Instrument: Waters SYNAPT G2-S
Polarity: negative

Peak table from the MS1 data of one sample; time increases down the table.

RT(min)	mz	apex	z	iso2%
1.93	307.047	1.5e3	-	-
1.93	331.102	1.4e3	-	-
1.93	314.135	1.4e3	-	-
1.93	445.097	1.4e3	-	-
1.93	229.070	1.3e3	-	-
1.93	101.024	1.1e3	-	-
1.93	379.064	1.0e3	-	-
1.98	417.102	1.1e3	-	-
1.98	405.102	8.2e2	-	-
2.04	387.092	1.7e3	-	-
2.04	393.138	1.7e3	-	-
2.04	232.028	1.6e3	-	-
2.04	443.117	1.6e3	-	-
2.04	169.050	1.3e3	-	-
2.04	199.061	1.2e3	-	-
2.04	333.028	1.2e3	-	-
2.04	103.004	9.4e2	-	-
2.04	114.028	7.5e2	-	-
2.13	347.133	1.7e3	-	-
2.13	447.185	1.6e3	-	-
2.13	180.067	1.5e3	-	-
2.13	429.138	1.5e3	-	-
2.13	441.102	8.9e2	-	-
2.13	241.072	7.0e2	-	-
2.19	143.071	1.5e3	-	-
2.19	167.071	1.2e3	-	-
2.19	485.128	1.1e3	-	-
2.19	129.056	9.7e2	-	-
2.19	405.138	9.2e2	-	-
2.19	433.171	7.7e2	-	-
2.27	255.087	1.6e3	-	-
2.27	257.103	9.4e2	-	-
2.27	467.117	9.1e2	-	-
2.27	175.040	6.2e2	-	-
2.33	315.017	1.7e3	-	-
2.33	425.165	1.4e3	-	-
2.33	221.045	1.3e3	-	-
2.33	331.012	1.0e3	-	-
2.33	389.143	8.4e2	-	-
2.41	209.082	1.1e3	-	-
2.47	299.022	1.6e3	-	-
2.47	303.054	1.2e3	-	-
2.53	341.035	1.4e3	-	-
2.53	369.118	1.3e3	-	-
2.53	235.060	9.9e2	-	-
2.53	421.113	9.7e2	-	-
2.53	219.066	8.9e2	-	-
2.61	429.175	1.5e3	-	-
2.61	449.107	1.3e3	-	-
2.61	423.129	7.4e2	-	-
2.61	391.103	5.9e2	-	-
2.61	493.133	5.7e2	-	-
2.67	273.044	1.7e3	-	-
2.67	225.113	1.2e3	-	-
2.67	227.128	1.1e3	-	-
2.67	409.113	1.0e3	-	-
2.67	431.189	9.0e2	-	-
2.67	427.158	5.8e2	-	-
2.75	308.117	1.2e3	-	-
2.75	363.130	1.2e3	-	-
2.75	297.006	6.4e2	-	-
2.89	265.072	8.3e2	-	-
3.00	254.995	1.6e3	-	-
3.00	465.197	1.4e3	-	-
3.00	209.082	9.2e2	-	-
3.08	417.174	1.3e3	-	-
3.08	465.136	1.2e3	-	-
3.08	461.197	1.1e3	-	-
3.08	335.134	8.7e2	-	-
3.08	381.082	8.1e2	-	-
3.08	425.107	7.1e2	-	-
3.08	223.097	5.0e2	-	-
3.08	166.059	3.9e2	-	-
3.08	473.103	2.9e2	-	-
3.14	449.106	1.6e3	-	-
3.14	241.108	1.4e3	-	-
3.14	343.103	1.3e3	-	-
3.14	409.113	1.2e3	-	-
3.14	469.168	7.7e2	-	-
3.14	427.160	6.9e2	-	-
3.14	259.119	6.7e2	-	-
3.14	295.118	6.4e2	-	-
3.14	213.113	6.3e2	-	-
3.14	209.045	3.2e2	-	-
3.22	478.173	1.5e3	-	-
3.22	239.091	1.4e3	-	-
3.22	495.183	1.3e3	-	-
3.22	371.131	1.1e3	-	-
3.22	443.154	1.1e3	-	-
3.22	249.077	8.5e2	-	-
3.22	461.107	6.8e2	-	-
3.22	495.147	5.6e2	-	-
3.22	467.157	5.4e2	-	-
3.22	332.116	5.0e2	-	-
3.22	196.062	4.4e2	-	-
3.28	243.124	1.7e3	-	-
3.28	333.137	1.4e3	-	-
3.28	346.133	1.3e3	-	-
3.28	162.023	1.1e3	-	-
3.28	181.087	8.1e2	-	-
3.28	256.118	8.0e2	-	-
3.28	365.085	5.0e2	-	-
3.28	391.139	4.7e2	-	-
3.28	217.087	3.9e2	-	-
3.28	415.125	3.8e2	-	-
3.28	245.081	3.7e2	-	-
3.36	441.174	1.6e3	-	-
3.36	499.214	1.6e3	-	-
3.36	183.102	1.4e3	-	-
3.36	246.038	6.0e2	-	-
3.36	188.986	5.6e2	-	-
3.36	513.166	4.6e2	-	-
3.36	111.008	4.4e2	-	-
3.36	221.046	3.8e2	-	-
3.42	185.118	1.2e3	-	-
3.42	425.142	1.2e3	-	-
3.42	435.093	1.0e3	-	-
3.42	151.076	9.2e2	-	-
3.42	269.100	7.7e2	-	-
3.42	411.091	6.0e2	-	-
3.42	493.135	4.2e2	-	-
3.48	497.198	1.7e3	-	-
3.48	221.079	1.7e3	-	-
3.48	407.192	8.5e2	-	-
3.48	253.106	6.9e2	-	-
3.48	291.105	6.3e2	-	-
3.48	179.055	5.0e2	-	-
3.48	521.162	4.7e2	-	-
3.48	331.090	4.3e2	-	-
3.48	275.091	2.8e2	-	-
3.56	349.091	1.6e3	-	-
3.56	385.148	1.4e3	-	-
3.56	467.153	1.0e3	-	-
3.56	191.071	9.6e2	-	-
3.56	251.091	7.9e2	-	-
3.56	269.139	7.4e2	-	-
3.56	233.081	6.2e2	-	-
3.56	163.076	5.1e2	-	-
3.56	205.087	4.8e2	-	-
3.56	215.128	4.2e2	-	-
3.61	285.134	6.2e2	-	-
3.61	446.182	4.5e2	-	-
3.69	527.077	1.6e3	-	-
3.69	309.042	1.5e3	-	-
3.69	429.059	9.3e2	-	-
3.69	285.170	8.1e2	-	-
3.69	235.098	6.4e2	-	-
3.69	499.178	3.3e2	-	-
3.69	491.118	2.9e2	-	-
3.69	457.171	2.7e2	-	-
3.75	280.118	3.9e2	-	-
3.83	339.017	1.0e3	-	-
3.83	239.128	7.4e2	-	-
3.83	331.138	6.2e2	-	-
3.83	519.147	5.5e2	-	-
3.83	181.050	5.1e2	-	-
3.83	343.048	4.5e2	-	-
3.89	248.989	1.7e3	-	-
3.89	335.134	1.6e3	-	-
3.89	283.117	1.5e3	-	-
3.89	229.144	1.2e3	-	-
3.89	407.135	5.7e2	-	-
3.95	263.090	9.2e2	-	-
3.95	267.121	8.9e2	-	-
3.95	186.930	2.7e2	-	-
4.03	389.217	1.7e3	1	-
4.03	201.021	1.2e3	-	-
4.03	334.132	1.0e3	-	-
4.03	157.014	8.5e2	-	-
4.03	400.132	4.3e2	-	-
4.03	489.143	2.9e2	-	-
4.09	397.112	1.5e3	-	-
4.17	469.168	1.2e3	-	-
4.17	265.142	6.5e2	-	-
4.17	151.077	5.1e2	-	-
4.17	733.243	4.3e2	-	-
4.17	505.136	2.9e2	-	-
4.22	411.127	1.3e3	-	-
4.22	271.028	8.6e2	-	-
4.22	457.206	3.2e2	-	-
4.30	435.131	1.5e3	-	-
4.30	179.071	1.3e3	-	-
4.30	607.234	4.0e2	-	-
4.30	343.136	3.4e2	-	-
4.36	411.201	1.6e3	-	-
4.36	433.208	1.4e3	-	-
4.36	443.153	1.3e3	-	-
4.36	441.137	9.8e2	-	-
4.36	341.124	6.8e2	-	-
4.36	313.165	4.5e2	-	-
4.36	479.190	3.0e2	-	-
4.42	453.172	1.2e3	-	-
4.42	395.132	9.2e2	-	-
4.42	207.102	2.2e2	-	-
4.50	309.043	1.6e3	-	-
4.50	225.113	1.4e3	-	-
4.50	349.185	4.2e2	-	-
4.50	117.929	4.0e2	-	-
4.56	489.136	7.9e2	-	-
4.56	542.264	7.9e2	-	-
